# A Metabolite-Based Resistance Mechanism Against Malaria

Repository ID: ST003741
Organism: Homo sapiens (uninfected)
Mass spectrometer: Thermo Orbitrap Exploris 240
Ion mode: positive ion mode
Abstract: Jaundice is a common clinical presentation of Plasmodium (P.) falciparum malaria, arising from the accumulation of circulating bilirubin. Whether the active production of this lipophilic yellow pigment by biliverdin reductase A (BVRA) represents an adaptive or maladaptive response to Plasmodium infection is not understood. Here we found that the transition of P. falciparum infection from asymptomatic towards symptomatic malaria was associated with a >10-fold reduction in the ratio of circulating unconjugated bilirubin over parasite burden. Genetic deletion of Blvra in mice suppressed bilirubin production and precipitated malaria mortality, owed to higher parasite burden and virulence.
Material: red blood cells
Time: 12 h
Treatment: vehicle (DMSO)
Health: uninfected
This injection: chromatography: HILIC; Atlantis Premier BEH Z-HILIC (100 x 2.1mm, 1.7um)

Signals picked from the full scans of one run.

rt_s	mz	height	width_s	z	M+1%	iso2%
951	886.4677	2.8e5	28	-	-	-
951	756.9506	2.7e5	16	-	-	-
951	613.1911	2.5e5	10	-	-	-
951	93.4945	2.2e5	69	-	-	-
951	842.9431	2.0e5	6	-	-	-
951	798.7898	1.7e5	6	-	-	-
951	886.8222	1.6e5	9	-	-	-
952	846.7729	5.7e5	5	-	-	-
952	843.4428	5.5e5	22	-	-	-
952	846.8864	5.1e5	14	-	-	-
952	887.3490	4.2e5	10	-	-	-
952	757.6516	4.1e5	26	-	-	-
952	857.6689	4.0e5	26	2	104	-
952	858.1150	3.8e5	9	-	-	-
952	840.1653	3.7e5	22	2	125	-
952	843.9998	3.2e5	7	-	-	-
952	765.4037	2.6e5	15	-	-	-
952	887.1150	2.5e5	45	-	-	-
952	755.1997	2.1e5	8	-	-	-
952	93.5006	2.0e5	37	-	-	-
953	759.4014	5.8e5	16	-	-	-
953	887.1731	5.8e5	4	-	-	-
953	857.4684	5.5e5	12	-	-	-
953	889.7044	5.3e5	7	-	-	-
953	779.5175	5.2e5	10	-	-	-
953	841.8891	5.2e5	13	2	131	-
953	893.9955	4.2e5	13	-	-	-
953	846.6081	4.2e5	4	-	-	-
953	813.2145	4.0e5	16	-	-	-
953	839.1098	3.9e5	6	2	80	-
953	858.3921	3.6e5	15	-	-	-
953	888.4092	3.4e5	13	-	-	-
953	802.3655	3.1e5	14	-	-	-
953	896.8190	3.0e5	19	-	-	-
953	721.0484	3.0e5	36	-	-	-
953	93.4698	2.5e5	73	-	-	-
953	756.3495	2.3e5	8	-	-	-
953	889.1756	2.2e5	16	-	-	-
953	837.8858	2.0e5	13	-	-	-
953	838.4436	1.7e5	35	-	-	-
954	759.5516	6.5e5	11	-	-	-
954	893.3531	4.5e5	7	-	-	-
954	891.3533	3.3e5	6	-	-	-
954	839.7218	2.8e5	9	-	-	-
954	805.6876	2.8e5	21	-	-	-
954	799.9442	2.6e5	32	-	-	-
954	794.1558	2.6e5	15	-	-	-
954	843.2205	2.5e5	32	-	-	-
954	893.8191	1.9e5	7	-	-	-
954	802.5762	1.7e5	7	-	-	-
954	836.6057	1.7e5	7	-	-	-
954	892.7041	1.7e5	12	-	-	-
954	893.7010	1.6e5	7	-	-	-
955	843.3865	5.7e5	7	-	-	-
955	889.6450	5.0e5	8	-	-	-
955	840.7215	4.0e5	30	-	-	-
955	893.6430	3.8e5	12	-	-	-
955	858.2257	3.4e5	17	-	-	-
955	723.3355	2.8e5	20	-	-	-
955	758.0518	2.0e5	16	-	-	-
955	795.4732	2.0e5	16	-	-	-
955	813.1097	1.9e5	20	-	-	-
956	797.5278	5.4e5	19	-	-	-
956	892.4115	4.0e5	17	-	-	-
956	888.3517	3.4e5	7	-	-	-
956	802.2602	2.9e5	26	-	-	-
956	136.0615	1.4e5	10	-	-	-
957	840.9441	6.0e5	18	-	-	-
957	850.4470	4.0e5	26	-	-	-
957	889.5859	3.0e5	27	-	-	-
957	894.2900	2.9e5	16	-	-	-
957	794.1026	2.8e5	37	-	-	-
957	795.6825	2.1e5	9	-	-	-
957	802.5237	1.8e5	8	-	-	-
957	756.5499	1.8e5	7	-	-	-
957	887.7028	1.4e5	8	-	-	-
958	893.0569	4.7e5	15	-	-	-
958	779.6086	4.1e5	14	-	-	-
958	799.7885	3.9e5	17	-	-	-
958	893.8765	3.2e5	14	-	-	-
958	889.4663	3.0e5	11	-	-	-
958	889.1163	2.7e5	28	-	-	-
958	795.9480	2.0e5	11	-	-	-
959	891.6455	3.9e5	10	-	-	-
959	846.6622	3.7e5	14	-	-	-
959	799.6830	3.1e5	6	-	-	-
959	794.2081	2.6e5	7	-	-	-
959	836.4405	2.2e5	6	-	-	-
959	837.0524	1.9e5	16	-	-	-
959	840.7794	1.8e5	5	-	-	-
960	796.3156	5.2e5	45	-	-	-
960	800.1027	3.9e5	16	-	-	-
960	805.7405	2.6e5	26	-	-	-
960	805.7924	2.4e5	23	-	-	-
960	889.0554	1.8e5	10	-	-	-
960	812.9507	1.7e5	5	-	-	-
960	100.1118	1.1e5	10	-	-	-
961	891.2943	4.9e5	9	-	-	-
961	721.3824	4.3e5	6	-	-	-
961	723.1921	2.7e5	7	-	-	-
961	795.4194	2.3e5	10	-	-	-
961	850.0565	2.0e5	7	-	-	-
961	794.9992	1.9e5	7	-	-	-
962	799.1579	5.7e5	14	-	-	-
962	794.7884	5.4e5	24	-	-	-
962	759.2509	4.5e5	13	-	-	-
962	888.1735	4.3e5	8	-	-	-
962	796.4209	3.9e5	24	-	-	-
962	796.7369	3.7e5	11	-	-	-
962	837.9976	3.6e5	17	-	-	-
962	758.5997	3.2e5	7	-	-	-
962	813.1617	2.8e5	6	-	-	-
962	759.9466	2.7e5	7	-	-	-
962	839.6652	2.5e5	30	-	-	-
962	800.3651	2.0e5	9	-	-	-
962	93.4636	2.0e5	60	-	-	-
962	88.5621	1.9e5	69	-	-	-
962	840.1096	1.9e5	7	-	-	-
962	894.5832	1.8e5	8	-	-	-
962	845.5519	1.6e5	7	-	-	-
962	756.6499	1.4e5	8	-	-	-
963	842.2212	5.2e5	12	-	-	-
963	887.2903	4.7e5	23	-	-	-
963	841.9994	4.1e5	13	-	-	-
963	839.5536	3.6e5	23	-	-	-
963	896.4679	3.5e5	8	-	-	-
963	844.6072	2.8e5	17	-	-	-
963	858.0589	2.4e5	11	-	-	-
963	837.1074	2.3e5	11	-	-	-
963	798.7364	2.1e5	7	-	-	-
963	839.8331	1.9e5	14	1	85	-
963	893.7582	1.8e5	12	-	-	-
963	88.5796	1.7e5	68	-	-	-
963	765.3537	1.7e5	9	-	-	-
963	892.5278	1.6e5	10	-	-	-
963	839.4417	1.4e5	6	-	-	-
963	892.5846	1.3e5	8	-	-	-
964	890.0578	3.2e5	32	-	-	-
964	800.2070	2.9e5	16	-	-	-
964	760.0478	1.8e5	23	-	-	-
964	890.2344	1.6e5	8	-	-	-
964	837.7208	1.5e5	5	-	-	-
964	899.2289	1.1e5	7	-	-	-
964	850.2803	4.3e5	13	-	-	-
964	888.1145	3.9e5	23	-	-	-
964	896.5246	3.7e5	19	-	-	-
964	813.2674	2.6e5	8	-	-	-
964	186.9807	2.3e5	113	-	-	-
964	799.7864	2.1e5	13	-	-	-
964	798.8931	2.1e5	10	-	-	-
964	857.8682	2.1e5	8	-	-	-
964	798.6309	2.0e5	9	-	-	-
964	888.8214	2.0e5	4	-	-	-
964	798.8417	1.7e5	7	-	-	-
965	843.4986	5.9e5	20	-	-	-
965	721.4300	4.8e5	15	-	-	-
965	841.8889	4.4e5	7	-	-	-
965	839.0546	4.2e5	7	-	-	-
965	842.0550	4.2e5	30	-	-	-
965	893.4117	3.4e5	17	1	69	-
965	837.8840	3.4e5	7	-	-	-
965	756.4504	3.0e5	31	-	-	-
965	837.8313	2.2e5	12	2	119	-
965	805.4767	2.2e5	7	-	-	-
965	88.5562	1.5e5	77	-	-	-
966	841.8342	6.0e5	6	3	80	-
966	840.6102	5.6e5	18	-	-	-
966	844.5508	4.4e5	9	-	-	-
966	799.9970	4.2e5	18	-	-	-
966	843.9447	4.1e5	10	-	-	-
966	893.9361	4.0e5	6	-	-	-
966	844.6624	3.8e5	15	-	-	-
966	688.5473	1.7e5	8	-	-	-
966	765.3030	1.6e5	6	-	-	-
966	88.5504	1.4e5	24	-	-	-
967	759.4014	6.1e5	13	-	-	-
967	759.6017	5.9e5	15	-	-	-
967	838.8870	5.2e5	19	-	-	-
967	759.4514	5.0e5	9	-	-	-
967	850.3362	3.6e5	10	-	-	-
967	800.1545	3.5e5	17	-	-	-
967	894.1125	3.4e5	9	-	-	-
967	756.5501	3.1e5	6	-	-	-
967	893.5284	2.9e5	26	-	-	-
967	805.8983	2.9e5	6	-	-	-
967	428.0359	2.7e5	32	-	-	-
967	886.5265	2.7e5	7	-	-	-
967	794.3668	2.3e5	16	-	-	-
967	688.5016	2.3e5	13	-	-	-
967	723.4306	2.2e5	9	-	-	-
967	797.7364	2.0e5	16	-	-	-
967	858.5038	1.9e5	18	-	-	-
967	88.5738	1.9e5	62	-	-	-
967	893.7028	1.8e5	14	-	-	-
967	758.3006	1.7e5	11	-	-	-
967	886.4098	1.6e5	7	-	-	-
967	848.3881	1.5e5	7	-	-	-
967	837.2746	1.5e5	10	2	158	-
967	886.2337	1.3e5	11	-	-	-
968	799.4748	6.0e5	19	-	-	-
968	891.2352	5.9e5	18	-	-	-
968	759.5016	5.3e5	9	-	-	-
968	843.8885	5.2e5	9	-	-	-
968	888.2908	4.8e5	6	-	-	-
968	721.1439	4.2e5	14	3	113	-
968	841.9440	3.7e5	30	-	-	-
968	758.1011	3.6e5	11	-	-	-
968	759.2004	3.6e5	15	-	-	-
968	894.0538	3.4e5	14	-	-	-
968	723.2395	3.0e5	29	-	-	-
968	888.9973	2.9e5	13	-	-	-
968	843.2751	2.8e5	18	-	-	-
968	93.4759	2.8e5	72	-	-	-
968	794.5246	2.6e5	11	-	-	-
968	758.2507	2.3e5	21	-	-	-
968	88.5679	2.2e5	55	-	-	-
968	892.4692	2.1e5	17	-	-	-
968	802.2617	2.0e5	4	-	-	-
968	755.1472	2.0e5	7	-	-	-
968	838.3860	1.8e5	10	-	-	-
968	836.8304	1.4e5	6	-	-	-
968	93.4574	1.3e5	21	-	-	-
969	844.4393	5.6e5	5	-	-	-
969	759.3012	5.6e5	6	-	-	-
969	890.1739	3.2e5	9	-	-	-
969	840.7771	2.2e5	15	-	-	-
969	799.8395	2.2e5	10	-	-	-
970	847.1084	3.5e5	7	-	-	-
970	850.2246	3.4e5	5	-	-	-
970	795.3149	2.6e5	18	-	-	-
970	837.9409	2.6e5	8	3	76	-
970	794.9468	2.5e5	19	-	-	-
970	850.5577	2.3e5	33	-	-	-
970	721.5732	2.1e5	9	-	-	-
970	760.1480	2.1e5	13	-	-	-
970	839.4978	2.0e5	11	-	-	-
970	845.7730	2.0e5	11	-	-	-
970	888.5260	1.9e5	5	-	-	-
971	843.1655	2.8e5	18	-	-	-
971	838.6656	2.7e5	21	-	-	-
971	838.5542	2.2e5	4	-	-	-
971	888.8805	2.0e5	29	-	-	-
971	793.2097	1.4e5	5	-	-	-
971	889.4688	1.3e5	6	-	-	-
971	128.0703	1.2e5	34	-	-	-
972	802.3657	3.0e5	17	-	-	-
972	795.9477	2.6e5	6	-	-	-
972	888.8218	1.8e5	8	-	-	-
972	896.2888	1.8e5	18	-	-	-
973	721.3350	6.3e5	10	-	-	-
973	802.4709	3.9e5	8	-	-	-
973	805.6873	3.5e5	14	-	-	-
973	759.1495	2.9e5	10	-	-	-
973	721.5253	2.4e5	23	-	-	-
973	838.4422	2.4e5	14	1	79	-
973	755.1995	1.9e5	9	-	-	-
973	762.1981	1.9e5	7	-	-	-
973	887.5848	1.8e5	10	-	-	-
973	795.5259	1.6e5	19	-	-	-
973	758.6011	1.6e5	12	-	-	-
974	758.4504	2.6e5	13	-	-	-
974	765.3032	1.8e5	11	-	-	-
974	849.1633	1.4e5	11	-	-	-
974	723.0954	1.3e5	10	-	-	-
975	796.6841	2.8e5	18	-	-	-
975	837.3858	2.3e5	19	-	-	-
975	793.8394	2.0e5	8	-	-	-
976	756.5007	3.7e5	12	-	-	-
976	721.0967	3.4e5	12	-	-	-
976	887.9379	3.1e5	39	-	-	-
976	757.7517	2.4e5	21	-	-	-
976	757.7015	2.2e5	31	-	-	-
976	800.3655	2.2e5	12	-	-	-
976	892.8787	2.2e5	17	-	-	-
976	843.0535	1.4e5	12	-	-	-
976	760.0984	1.2e5	6	-	-	-
976	759.2505	4.0e5	5	-	-	-
976	844.7740	2.7e5	28	-	-	-
976	759.6525	2.5e5	21	-	-	-
976	892.9383	2.5e5	18	-	-	-
976	798.9459	2.4e5	18	-	-	-
976	798.6839	2.3e5	11	-	-	-
976	796.5265	2.3e5	10	-	-	-
976	793.8921	2.3e5	4	-	-	-
976	847.1615	2.2e5	20	-	-	-
976	850.1132	2.2e5	11	-	-	-
976	843.1094	2.1e5	14	-	-	-
976	837.1642	1.9e5	6	-	-	-
976	845.6601	1.9e5	6	-	-	-
976	723.3345	1.7e5	11	-	-	-
976	886.3498	1.4e5	5	-	-	-
976	848.4968	1.2e5	8	-	-	-
977	794.8930	3.5e5	17	-	-	-
977	779.7000	3.4e5	16	-	-	-
977	893.8186	3.1e5	26	-	-	-
977	837.3318	2.4e5	7	2	66	-
977	794.5777	2.2e5	34	-	-	-
977	802.4192	2.2e5	23	-	-	-
977	762.1467	2.0e5	8	-	-	-
977	795.6845	1.8e5	5	-	-	-
977	795.1034	1.8e5	24	-	-	-
977	759.8973	1.3e5	5	-	-	-
978	796.2103	5.8e5	25	-	-	-
978	840.8890	3.0e5	15	-	-	-
978	802.2075	3.0e5	16	-	-	-
978	850.5013	2.4e5	38	-	-	-
978	896.7596	2.2e5	31	-	-	-
978	850.0549	2.1e5	11	-	-	-
978	723.4306	2.1e5	6	-	-	-
978	840.8337	2.0e5	10	-	-	-
978	847.5497	1.9e5	11	-	-	-
978	897.8782	1.8e5	18	-	-	-
978	838.4978	1.8e5	29	-	-	-
978	849.3854	1.1e5	6	-	-	-
978	88.5855	1.0e5	12	-	-	-
979	756.4494	3.1e5	10	-	-	-
979	801.3127	3.0e5	8	-	-	-
979	795.9986	2.3e5	10	-	-	-
979	887.8195	1.5e5	8	-	-	-
980	795.0511	3.5e5	13	-	-	-
980	793.9966	3.0e5	10	-	-	-
980	758.0003	2.2e5	10	-	-	-
980	838.6095	2.1e5	13	-	-	-
980	760.1487	1.9e5	5	-	-	-
980	885.4646	1.8e5	10	-	-	-
980	858.1133	1.5e5	6	3	125	-
981	802.3122	4.3e5	5	-	-	-
981	757.6016	4.2e5	39	-	-	-
981	837.2749	3.4e5	15	-	-	-
981	892.7608	1.9e5	25	-	-	-
981	886.5276	1.4e5	6	-	-	-
982	799.7333	3.2e5	22	-	-	-
982	256.1751	1.2e5	12	-	-	-
983	840.2214	4.8e5	18	-	-	-
983	800.0490	2.8e5	26	1	67	59
983	813.1619	2.8e5	18	-	-	-
983	850.6126	2.3e5	9	-	-	-
983	837.4405	2.0e5	12	-	-	-
983	801.4170	1.9e5	15	-	-	-
983	846.6069	1.8e5	10	-	-	-
983	845.7182	1.7e5	13	-	-	-
983	805.4762	1.7e5	18	-	-	-
983	887.2316	1.7e5	30	-	-	-
983	802.5764	1.4e5	10	-	-	-
983	795.5273	1.3e5	10	-	-	-
983	93.4574	8.9e4	6	-	-	-
984	802.2599	3.1e5	6	-	-	-
984	891.5273	2.8e5	13	-	-	-
984	797.6835	2.4e5	8	-	-	-
984	847.9958	2.3e5	14	-	-	-
984	795.9463	2.0e5	13	-	-	-
984	802.1540	1.9e5	18	-	-	-
984	837.4962	1.5e5	7	-	-	-
984	756.9499	1.4e5	13	-	-	-
984	837.6093	1.4e5	6	-	-	-
985	888.2335	4.4e5	8	-	-	-
985	794.8416	3.5e5	6	-	-	-
985	800.2079	3.1e5	25	-	-	-
985	756.6001	2.7e5	6	-	-	-
985	813.2152	2.6e5	22	-	-	-
985	844.8848	2.1e5	6	-	-	-
985	794.9990	2.0e5	19	-	-	-
985	794.2619	1.6e5	13	-	-	-
985	793.8931	1.5e5	11	-	-	-
985	889.0591	1.5e5	10	-	-	-
985	850.7235	1.4e5	8	-	-	-
985	896.9958	1.3e5	6	-	-	-
986	813.2678	3.4e5	6	-	-	-
986	756.3991	2.8e5	28	-	-	-
986	799.8909	2.3e5	28	-	-	-
986	798.7362	2.2e5	26	-	-	-
986	813.0047	1.8e5	5	-	-	-
986	894.5251	1.6e5	6	-	-	-
986	886.5854	1.5e5	13	-	-	-
987	838.1093	3.2e5	13	-	-	-
987	850.5036	2.2e5	7	-	-	-
987	813.1104	2.1e5	5	-	-	-
987	839.5535	2.0e5	15	-	-	-
987	760.3489	1.7e5	6	-	-	-
987	845.8288	1.7e5	7	3	91	-
987	886.7045	1.3e5	6	-	-	-
987	896.9363	1.0e5	7	-	-	-
988	805.7917	2.3e5	18	-	-	-
988	857.1679	2.0e5	14	-	-	-
988	757.9010	2.0e5	10	-	-	-
988	758.1010	1.8e5	8	-	-	-
988	795.5775	1.8e5	12	-	-	-
988	760.0978	1.4e5	5	-	-	-
988	847.7216	9.5e4	8	-	-	-
988	896.8198	2.9e5	15	-	-	-
988	890.2914	2.2e5	13	-	-	-
988	798.6838	2.2e5	9	-	-	-
988	896.2881	1.8e5	5	-	-	-
988	803.9986	1.3e5	6	-	-	-
989	796.5259	2.8e5	6	-	-	-
989	813.0567	2.6e5	19	-	-	-
989	723.2871	2.0e5	41	-	-	-
989	839.9430	1.9e5	9	-	-	-
989	837.3859	1.9e5	13	-	-	-
989	845.8856	1.7e5	5	-	-	-
